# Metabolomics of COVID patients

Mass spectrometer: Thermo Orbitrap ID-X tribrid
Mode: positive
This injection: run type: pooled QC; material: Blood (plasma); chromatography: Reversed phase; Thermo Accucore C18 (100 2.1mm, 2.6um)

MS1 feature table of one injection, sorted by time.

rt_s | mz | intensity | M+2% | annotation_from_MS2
82 | 98.984 | 8.1e6 | - |
83 | 204.123 | 1.6e8 | 1 | Acetylcarnitine, C9H17NO4 [M+H]+
86 | 79.021 | 1.5e7 | - |
87 | 79.021 | 1.5e7 | - |
87 | 245.077 | 5.4e6 | - | C9H13N2O6+
87 | 174.991 | 3.0e6 | - |
89 | 79.021 | 1.0e7 | - |
90 | 191.103 | 2.1e6 | - |
93 | 226.082 | 2.4e6 | - | C9H12N3O4+
93 | 142.086 | 2.0e6 | - | C7H12NO2+
93 | 123.055 | 8.2e6 | 1 | C6H7N2O+
93 | 84.960 | 3.9e6 | - |
96 | 235.093 | 6.0e7 | - |
96 | 177.087 | 8.7e6 | - | C6H13N2O4+
96 | 189.087 | 3.2e6 | - |
97 | 205.118 | 5.7e6 | - | C8H17N2O4+
97 | 79.021 | 4.4e6 | - |
98 | 130.050 | 2.3e7 | - |
98 | 236.096 | 5.0e6 | - |
99 | 102.128 | 2.3e7 | - | C6H16N+
99 | 102.128 | 3.0e7 | - | C6H16N+
99 | 130.050 | 2.5e7 | - |
99 | 84.045 | 4.6e6 | - |
102 | 103.131 | 3.5e6 | - |
104 | 102.128 | 5.1e7 | - |
105 | 132.102 | 1.7e7 | - | C6H14NO2+
105 | 86.097 | 1.2e7 | - | C5H12N+
106 | 102.128 | 5.0e7 | - |
106 | 86.097 | 4.0e7 | - | C5H12N+
106 | 229.155 | 1.8e7 | 1 |
106 | 248.149 | 2.5e6 | - | CAR 4:0;O, C11H21NO5 [M+H]+
108 | 86.097 | 7.3e7 | - | C5H12N+
108 | 169.036 | 2.7e6 | - | Uric acid, C5H4N4O3 [M+H]+
109 | 132.102 | 1.3e8 | - | C6H14NO2+
109 | 348.070 | 4.8e6 | 1 |
109 | 69.070 | 4.0e6 | - |
109 | 86.097 | 1.0e8 | - | C5H12N+
110 | 102.128 | 1.5e7 | - |
111 | 185.031 | 3.3e6 | - | C5H5N4O4+
111 | 169.036 | 5.9e7 | - | Uric acid, C5H4N4O3 [M+H]+
111 | 137.046 | 4.8e7 | - |
113 | 86.097 | 1.2e8 | - | C5H12N+
114 | 86.097 | 1.0e8 | - | C5H12N+
114 | 268.141 | 5.2e6 | - | C11H18N5O3+
115 | 132.102 | 2.1e8 | - |
115 | 137.046 | 1.2e8 | - |
117 | 137.046 | 1.0e8 | - |
118 | 86.097 | 7.0e7 | - | C5H12N+
119 | 86.097 | 6.1e7 | - | C5H12N+
120 | 102.128 | 9.7e6 | - | C6H16N+
121 | 102.128 | 9.9e6 | - | C6H16N+
123 | 86.097 | 1.7e7 | - | C5H12N+
123 | 87.044 | 4.8e6 | - |
123 | 98.984 | 2.2e6 | - |
124 | 247.049 | 2.5e6 | - |
127 | 346.009 | 4.7e6 | - |
127 | 248.149 | 4.4e6 | - | CAR 4:0;O, C11H21NO5 [M+H]+
127 | 102.128 | 1.3e7 | - | C6H16N+
127 | 282.120 | 2.5e6 | - |
130 | 102.128 | 1.4e7 | - |
130 | 136.076 | 5.2e6 | - | C8H10NO+
130 | 84.960 | 4.0e6 | - |
131 | 102.128 | 1.5e7 | - |
132 | 119.049 | 7.7e6 | - | C8H7O+
133 | 123.044 | 1.7e7 | - |
133 | 182.081 | 2.7e8 | 1 |
133 | 165.055 | 8.1e7 | - |
133 | 147.044 | 1.1e7 | - |
133 | 91.054 | 3.6e6 | - |
134 | 95.049 | 3.7e6 | - |
135 | 136.076 | 5.8e7 | - | C8H10NO+
135 | 153.041 | 5.1e6 | - |
136 | 147.047 | 4.5e6 | 5 | C6H11O2S+
137 | 153.041 | 8.2e6 | - |
137 | 189.007 | 6.8e6 | 2 |
140 | 113.035 | 6.5e6 | 2 | C4H5N2O2+
140 | 86.097 | 2.3e6 | - |
141 | 205.118 | 7.5e6 | - |
141 | 202.119 | 3.0e6 | - | C8H16N3O3+
143 | 294.155 | 1.0e7 | 1 |
144 | 218.139 | 3.3e7 | 1 |
144 | 204.134 | 2.1e6 | - | C8H18N3O3+
146 | 84.960 | 5.7e6 | - |
149 | 102.128 | 5.6e6 | - | C6H16N+
149 | 221.092 | 2.6e6 | - | C11H13N2O3+
151 | 132.102 | 3.7e6 | - |
151 | 162.058 | 3.3e6 | 4 |
152 | 84.960 | 6.5e6 | - |
153 | 276.144 | 5.2e6 | - |
154 | 84.960 | 5.7e6 | - |
155 | 245.161 | 2.4e6 | - | C10H21N4O3+
156 | 222.080 | 2.4e6 | 4 |
156 | 241.155 | 2.0e6 | - | C12H21N2O3+
158 | 249.054 | 9.2e6 | 4 | C8H13N2O5S+
158 | 86.060 | 3.7e6 | - | C4H8NO+
160 | 84.960 | 7.0e6 | - |
161 | 245.070 | 4.2e6 | 4 |
161 | 86.060 | 2.1e6 | - | C4H8NO+
162 | 262.165 | 3.4e6 | - | CAR 5:0;O, C12H23NO5 [M+H]+
163 | 346.009 | 5.5e6 | - |
